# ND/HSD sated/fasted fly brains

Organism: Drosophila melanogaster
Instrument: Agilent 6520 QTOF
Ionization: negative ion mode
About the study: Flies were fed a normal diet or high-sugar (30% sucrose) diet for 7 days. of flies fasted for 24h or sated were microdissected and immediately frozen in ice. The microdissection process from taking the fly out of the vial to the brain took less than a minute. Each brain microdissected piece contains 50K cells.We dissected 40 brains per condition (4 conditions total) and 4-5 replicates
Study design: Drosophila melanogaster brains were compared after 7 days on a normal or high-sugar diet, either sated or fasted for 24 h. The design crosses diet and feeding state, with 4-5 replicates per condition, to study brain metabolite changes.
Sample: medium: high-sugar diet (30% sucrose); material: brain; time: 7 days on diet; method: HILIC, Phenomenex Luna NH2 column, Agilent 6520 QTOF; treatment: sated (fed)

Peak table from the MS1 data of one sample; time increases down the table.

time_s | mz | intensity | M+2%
1702 | 285.099 | 1.1e3 | -
1702 | 276.929 | 7.1e2 | -
1703 | 413.859 | 1.6e3 | -
1703 | 728.564 | 7.1e2 | -
1703 | 434.965 | 7.0e2 | -
1703 | 797.454 | 6.7e2 | -
1703 | 356.848 | 6.6e2 | -
1704 | 260.919 | 1.3e3 | -
1704 | 166.025 | 8.6e2 | -
1705 | 176.931 | 7.6e2 | -
1706 | 413.873 | 1.6e3 | -
1706 | 1030.017 | 7.8e2 | -
1706 | 551.817 | 6.7e2 | -
1707 | 520.850 | 1.3e3 | -
1707 | 469.246 | 1.2e3 | -
1707 | 272.879 | 8.5e2 | -
1707 | 516.808 | 8.3e2 | -
1707 | 313.907 | 7.8e2 | -
1708 | 255.232 | 1.8e3 | -
1708 | 227.202 | 8.4e2 | -
1708 | 593.782 | 7.5e2 | -
1708 | 209.069 | 7.4e2 | -
1708 | 198.954 | 7.1e2 | -
1709 | 225.011 | 8.2e2 | -
1709 | 268.156 | 6.5e2 | -
1710 | 173.077 | 1.2e3 | -
1711 | 171.141 | 1.2e3 | -
1712 | 195.033 | 7.2e2 | -
1713 | 579.816 | 1.9e3 | -
1713 | 595.782 | 1.1e3 | -
1713 | 260.922 | 1.1e3 | -
1713 | 491.796 | 7.4e2 | -
1713 | 337.062 | 6.4e2 | -
1714 | 356.997 | 1.0e3 | -
1715 | 469.748 | 6.4e2 | -
1715 | 141.017 | 6.3e2 | -
1716 | 413.823 | 1.5e3 | -
1716 | 478.837 | 9.2e2 | -
1716 | 353.857 | 8.9e2 | -
1716 | 227.202 | 7.5e2 | -
